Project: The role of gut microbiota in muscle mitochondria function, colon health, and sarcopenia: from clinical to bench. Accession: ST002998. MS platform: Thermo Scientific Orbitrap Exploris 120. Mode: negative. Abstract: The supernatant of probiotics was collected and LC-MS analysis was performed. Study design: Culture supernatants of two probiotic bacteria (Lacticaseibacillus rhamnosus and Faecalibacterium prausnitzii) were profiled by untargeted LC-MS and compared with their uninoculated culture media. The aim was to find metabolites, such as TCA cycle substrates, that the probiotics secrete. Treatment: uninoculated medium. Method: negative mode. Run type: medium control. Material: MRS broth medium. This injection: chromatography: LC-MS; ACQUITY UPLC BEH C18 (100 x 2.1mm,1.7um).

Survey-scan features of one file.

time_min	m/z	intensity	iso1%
0.81	676.4	4.0e5	-
0.81	286.1	3.5e5	-
0.81	327.2	1.4e5	-
0.81	218.1	1.3e5	-
0.81	77.0	9.6e4	-
0.81	146.0	8.1e4	-
0.82	269.1	1.5e6	-
0.82	127.1	1.2e6	-
0.82	265.1	5.0e5	-
0.82	382.2	4.0e5	-
0.82	262.1	3.7e5	-
0.82	237.1	3.6e5	-
0.82	152.0	3.2e5	-
0.82	308.1	2.8e5	-
0.82	633.4	2.4e5	-
0.82	256.2	2.3e5	-
0.82	321.1	1.2e5	-
0.82	440.1	8.6e4	-
0.83	263.1	1.1e6	-
0.83	229.1	1.1e6	-
0.83	760.4	9.5e5	-
0.83	717.4	6.8e5	43
0.83	294.1	5.8e5	-
0.83	231.2	4.0e5	-
0.83	232.0	3.5e5	-
0.83	345.1	1.8e5	-
0.83	412.2	1.7e5	-
0.83	369.1	1.5e5	-
0.84	498.3	3.3e5	-
0.84	720.4	2.8e5	-
0.84	370.2	2.0e5	-
0.84	284.3	9.4e4	-
0.85	154.0	1.1e6	-
0.85	270.1	9.3e5	-
0.85	738.4	4.2e5	-
0.85	381.1	1.5e5	-
0.86	359.1	2.2e5	-
0.88	435.2	3.0e5	37
0.88	395.1	2.7e5	-
0.88	356.1	2.7e5	-
0.88	409.2	8.6e4	-
0.89	737.4	1.0e6	-
0.89	357.1	5.7e5	-
0.89	813.4	2.6e5	-
0.89	432.2	2.0e5	-
0.90	196.1	1.3e6	-
0.90	217.0	1.2e6	-
0.90	297.1	9.4e5	-
0.90	293.1	9.0e5	-
0.90	283.1	8.9e5	-
0.90	897.5	8.1e5	50
0.90	151.1	7.5e5	-
0.90	761.4	6.1e5	32
0.90	371.2	5.7e5	19
0.90	119.0	5.3e5	-
0.90	338.1	4.9e5	-
0.90	507.2	4.9e5	31
0.90	410.2	3.8e5	-
0.90	941.5	3.3e5	30
0.90	335.1	3.3e5	-
0.90	253.0	3.0e5	-
0.90	364.1	2.5e5	-
0.90	677.4	2.3e5	-
0.90	328.1	2.2e5	-
0.90	773.4	1.9e5	-
0.90	396.2	1.8e5	-
0.90	349.1	1.7e5	-
0.90	739.4	1.1e5	-
0.91	199.1	1.1e6	-
0.91	206.1	7.3e5	-
0.91	804.4	6.6e5	39
0.91	857.4	4.9e5	52
0.91	223.1	3.3e5	-
0.91	824.4	2.5e5	-
0.91	416.2	1.3e5	-
0.91	414.2	7.5e4	-
0.92	209.1	9.0e5	-
0.92	281.2	8.8e5	-
0.92	781.4	8.7e5	33
0.92	242.5	6.9e5	-
0.92	93.0	6.7e5	-
0.92	288.1	3.0e5	-
0.92	385.1	2.9e5	-
0.92	467.2	2.8e5	-
0.92	320.1	2.3e5	-
0.92	721.4	1.4e5	-
0.92	308.1	1.2e5	-
0.92	397.1	9.1e4	-
0.93	80.0	1.1e6	-
0.93	178.0	5.1e5	-
0.93	901.4	3.9e5	35
0.93	340.1	3.1e5	-
0.93	817.4	1.2e5	-
0.94	865.5	1.1e6	-
0.94	104.0	4.0e5	-
0.94	764.4	2.3e5	34
0.94	499.2	1.4e5	-
0.94	284.3	1.2e5	-
0.94	368.1	8.2e4	-
0.95	427.1	1.6e5	-
0.95	394.1	1.4e5	-
0.95	411.2	9.9e4	-
0.95	424.1	6.9e4	-
0.95	353.2	6.6e4	-
0.96	174.1	7.0e5	-
0.96	108.0	6.7e5	-
0.96	352.1	1.6e5	-
0.97	190.1	7.7e5	-
0.97	866.5	5.1e5	33
0.97	331.1	4.1e5	-
0.97	454.2	2.5e5	-
0.97	483.2	2.3e5	-
0.99	187.0	4.6e5	-
0.99	848.5	3.8e5	-
0.99	100.0	2.1e5	-
1.00	255.2	5.3e5	-
1.00	336.1	4.5e5	-
1.00	305.1	4.3e5	-
1.00	363.1	4.1e5	18
1.00	160.1	3.5e5	-
1.00	405.2	2.2e5	-
1.00	434.2	9.5e4	-
1.00	445.2	6.7e4	-
1.01	165.1	1.8e6	-
1.01	224.1	8.5e5	-
1.01	259.2	2.9e5	-
1.01	911.5	1.0e5	-
1.01	376.1	9.7e4	-
1.01	380.1	8.4e4	-
1.02	255.1	1.8e6	-
1.02	156.0	7.0e5	-
1.02	433.1	1.1e5	-
1.03	236.1	1.1e6	-
1.03	84.0	8.0e5	-
1.03	315.1	5.6e5	-
1.03	329.2	4.0e5	-
1.03	322.1	3.5e5	-
1.03	825.5	3.4e5	43
1.03	390.2	2.1e5	-
1.03	507.2	9.3e4	-
1.03	421.1	6.8e4	-
1.04	149.0	1.8e6	-
1.04	228.1	1.4e6	-
1.04	260.1	8.6e5	-
1.04	124.0	6.5e5	-
1.04	311.1	5.5e5	-
1.04	145.0	4.5e5	-
1.04	373.1	1.7e5	-
1.04	808.5	1.4e5	-
1.04	362.2	1.4e5	-
1.04	377.2	9.6e4	-
1.04	368.1	8.6e4	-
1.04	344.1	7.2e4	-
1.05	279.1	5.1e5	-
1.05	310.1	5.1e5	-
1.05	329.1	3.8e5	-
1.05	378.2	3.1e5	-
1.05	176.1	2.4e5	-
1.05	351.1	2.0e5	-
1.05	458.2	7.4e4	-
1.05	393.2	7.2e4	-
1.06	301.1	1.3e6	-
1.06	295.1	1.3e6	-
1.06	909.5	6.1e5	41
1.06	892.5	2.3e5	49
1.06	218.1	1.8e5	-
1.06	404.1	1.8e5	-
1.06	375.1	1.6e5	-
1.06	912.5	1.2e5	-
1.06	365.1	8.1e4	-
1.06	346.1	5.2e4	-
1.07	267.1	1.2e6	-
1.07	254.1	8.0e5	-
1.07	420.1	1.2e5	-
1.07	428.1	1.1e5	-
1.07	398.1	9.0e4	-
1.08	220.1	1.5e6	-
1.08	183.0	1.4e6	-
1.10	157.1	1.4e6	-
1.10	139.0	1.3e6	-
1.11	348.0	9.2e5	-
1.11	167.1	7.0e5	-
1.11	332.0	5.5e5	-
1.11	252.0	5.5e5	-
1.11	402.1	5.3e5	-
1.11	285.2	4.8e5	-
1.11	434.1	3.5e5	-
1.11	953.5	2.3e5	44
1.11	406.1	2.1e5	-
1.11	869.5	1.6e5	-
1.11	1020.5	1.0e5	-
1.11	777.4	9.0e4	-
1.12	193.0	3.7e5	-
1.12	138.0	2.7e5	-
1.12	358.1	5.9e4	-
1.13	297.1	4.3e5	-
1.13	457.1	1.5e5	-
1.13	852.5	7.3e4	-
1.13	354.1	6.1e4	-
1.14	498.3	5.5e5	26
